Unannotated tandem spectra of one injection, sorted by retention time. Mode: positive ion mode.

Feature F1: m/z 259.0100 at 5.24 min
- 130.973 (100)
- 148.986 (45)
- 166.998 (21)
- 184.968 (11)
- 112.962 (6)
- 98.941 (6)
- 166.955 (5)

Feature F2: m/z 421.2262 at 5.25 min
- 130.973 (100)
- 421.224 (85)
- 148.988 (56)
- 321.134 (48)
- 146.955 (25)
- 112.959 (19)
- 98.941 (17)
- 166.998 (15)
- 362.253 (14)
- 393.964 (13)

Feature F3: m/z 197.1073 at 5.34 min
- 154.048 (100)
- 124.083 (63)
- 98.027 (56)
- 70.026 (38)
- 169.111 (26)
- 197.106 (22)
- 153.038 (22)
- 72.042 (15)
- 100.045 (12)
- 180.080 (11)

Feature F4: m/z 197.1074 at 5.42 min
- 154.048 (100)
- 70.027 (48)
- 98.027 (45)
- 197.107 (40)
- 124.083 (36)
- 169.110 (29)
- 72.042 (26)
- 153.040 (20)
- 100.041 (13)
- 141.112 (11)

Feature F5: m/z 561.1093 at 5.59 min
- 561.108 (100)
- 559.125 (8)

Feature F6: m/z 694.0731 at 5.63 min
- 523.469 (100)
- 524.471 (24)
- 120.050 (18)
- 311.284 (15)
- 299.243 (14)
- 422.128 (9)
- 394.132 (9)
- 342.190 (8)
- 95.051 (8)
- 111.085 (7)

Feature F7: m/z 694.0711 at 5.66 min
- 523.470 (100)
- 524.472 (40)
- 120.051 (24)
- 311.285 (16)
- 422.129 (13)
- 299.246 (8)
- 305.173 (7)
- 229.099 (6)
- 455.285 (6)
- 257.045 (6)

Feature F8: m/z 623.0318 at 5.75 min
- 623.032 (100)
- 540.004 (99)
- 477.985 (43)
- 558.014 (35)
- 475.990 (29)
- 393.964 (26)
- 455.984 (21)
- 331.944 (17)
- 413.970 (16)
- 415.968 (15)

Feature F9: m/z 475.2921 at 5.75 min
- 251.031 (100)
- 307.098 (97)
- 363.164 (72)
- 308.099 (18)
- 364.166 (17)
- 252.033 (12)
- 147.090 (6)
- 419.227 (4)
- 225.020 (4)
- 365.169 (3)

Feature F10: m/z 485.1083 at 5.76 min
- 485.107 (100)
- 301.045 (4)

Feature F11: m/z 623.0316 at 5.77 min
- 540.003 (100)
- 623.031 (94)
- 477.985 (41)
- 558.014 (36)
- 393.962 (27)
- 475.989 (24)
- 455.982 (23)
- 413.970 (16)
- 415.966 (16)
- 331.942 (15)

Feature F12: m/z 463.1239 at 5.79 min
- 225.024 (100)
- 299.049 (99)
- 223.046 (50)
- 300.051 (33)
- 281.037 (33)
- 207.012 (22)
- 226.024 (20)
- 301.047 (17)
- 284.996 (15)
- 283.019 (12)

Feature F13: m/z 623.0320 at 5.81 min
- 540.003 (100)
- 623.032 (90)
- 477.985 (38)
- 558.015 (29)
- 475.989 (25)
- 393.963 (22)
- 455.982 (21)
- 413.970 (14)
- 415.965 (14)
- 331.943 (11)

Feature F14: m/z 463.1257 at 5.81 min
- 299.049 (100)
- 225.024 (89)
- 223.045 (50)
- 300.049 (28)
- 281.036 (23)
- 226.026 (20)
- 207.013 (18)
- 301.046 (16)
- 282.038 (10)
- 284.995 (10)

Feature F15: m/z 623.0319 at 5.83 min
- 623.031 (100)
- 540.004 (99)
- 477.985 (38)
- 558.014 (31)
- 393.963 (23)
- 475.991 (23)
- 455.983 (19)
- 413.970 (14)
- 415.966 (14)
- 331.942 (12)

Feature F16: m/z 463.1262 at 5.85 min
- 225.025 (100)
- 299.050 (93)
- 223.046 (54)
- 300.051 (37)
- 281.036 (36)
- 226.024 (23)
- 207.013 (21)
- 283.017 (18)
- 301.046 (17)
- 149.019 (15)

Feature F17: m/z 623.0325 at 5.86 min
- 540.004 (100)
- 623.031 (89)
- 477.985 (41)
- 558.015 (33)
- 393.963 (26)
- 475.989 (25)
- 455.983 (23)
- 413.969 (16)
- 415.966 (14)
- 331.943 (14)

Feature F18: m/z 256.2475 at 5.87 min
- 256.247 (100)
- 102.060 (11)
- 88.041 (9)
- 172.148 (4)
- 167.001 (3)
- 97.068 (3)
- 130.091 (3)
- 214.194 (3)

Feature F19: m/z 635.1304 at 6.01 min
- 635.127 (100)
- 633.458 (9)
- 353.255 (7)
- 283.252 (6)
- 267.103 (3)

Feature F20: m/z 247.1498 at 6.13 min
- 124.057 (100)
- 148.060 (26)
- 120.051 (22)
- 154.047 (15)
- 107.028 (8)
- 165.090 (8)
- 98.027 (8)
- 172.090 (7)
- 153.039 (4)
- 70.026 (3)

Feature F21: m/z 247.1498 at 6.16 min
- 124.057 (100)
- 148.061 (27)
- 120.050 (18)
- 165.088 (16)
- 154.047 (13)
- 107.028 (6)
- 98.026 (5)
- 172.088 (5)
- 83.025 (5)

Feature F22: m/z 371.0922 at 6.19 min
- 284.996 (100)
- 266.985 (48)
- 299.049 (42)
- 268.962 (34)
- 73.010 (29)
- 285.996 (25)
- 281.037 (24)
- 286.992 (22)
- 283.016 (21)
- 300.049 (16)

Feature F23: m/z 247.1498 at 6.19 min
- 124.057 (100)
- 148.061 (29)
- 154.048 (16)
- 120.051 (16)
- 107.029 (7)
- 98.026 (6)
- 125.060 (5)
- 245.113 (5)
- 153.039 (4)
- 70.027 (4)

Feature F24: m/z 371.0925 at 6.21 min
- 284.996 (100)
- 299.050 (51)
- 266.985 (46)
- 268.965 (29)
- 73.008 (25)
- 286.994 (19)
- 285.996 (19)
- 283.017 (15)
- 281.037 (11)
- 303.006 (9)

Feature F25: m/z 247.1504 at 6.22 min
- 124.057 (100)
- 148.060 (27)
- 165.090 (15)
- 120.051 (14)
- 154.048 (14)
- 103.021 (9)
- 125.063 (6)
- 107.029 (6)
- 98.026 (5)
- 137.046 (4)

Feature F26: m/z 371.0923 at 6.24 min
- 284.995 (100)
- 266.983 (57)
- 299.049 (50)
- 268.963 (41)
- 285.996 (21)
- 91.023 (19)
- 73.009 (17)
- 300.051 (13)
- 286.994 (13)
- 269.964 (13)

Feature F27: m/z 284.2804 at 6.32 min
- 284.281 (100)
- 88.041 (11)
- 102.058 (5)

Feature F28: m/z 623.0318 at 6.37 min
- 540.004 (100)
- 623.031 (89)
- 477.986 (36)
- 558.015 (35)
- 393.965 (25)
- 475.990 (23)
- 455.982 (22)
- 413.970 (16)
- 415.965 (15)
- 331.943 (11)

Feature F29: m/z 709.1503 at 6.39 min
- 709.151 (100)
- 537.486 (23)
- 538.488 (9)
- 311.283 (9)
- 353.260 (8)
- 381.288 (7)
- 437.179 (6)
- 523.460 (6)
- 95.053 (5)
- 357.054 (5)

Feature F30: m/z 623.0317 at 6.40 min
- 540.004 (100)
- 623.032 (88)
- 477.985 (38)
- 558.016 (32)
- 475.989 (23)
- 455.982 (21)
- 393.963 (20)
- 415.965 (14)
- 331.943 (14)
- 413.969 (13)

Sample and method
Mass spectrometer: impact HD
Study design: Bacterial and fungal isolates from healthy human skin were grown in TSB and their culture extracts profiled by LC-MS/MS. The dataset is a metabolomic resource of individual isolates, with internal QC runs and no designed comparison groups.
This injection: run type: pooled QC
Project: Human Skin Microbiome Isolates
Tags: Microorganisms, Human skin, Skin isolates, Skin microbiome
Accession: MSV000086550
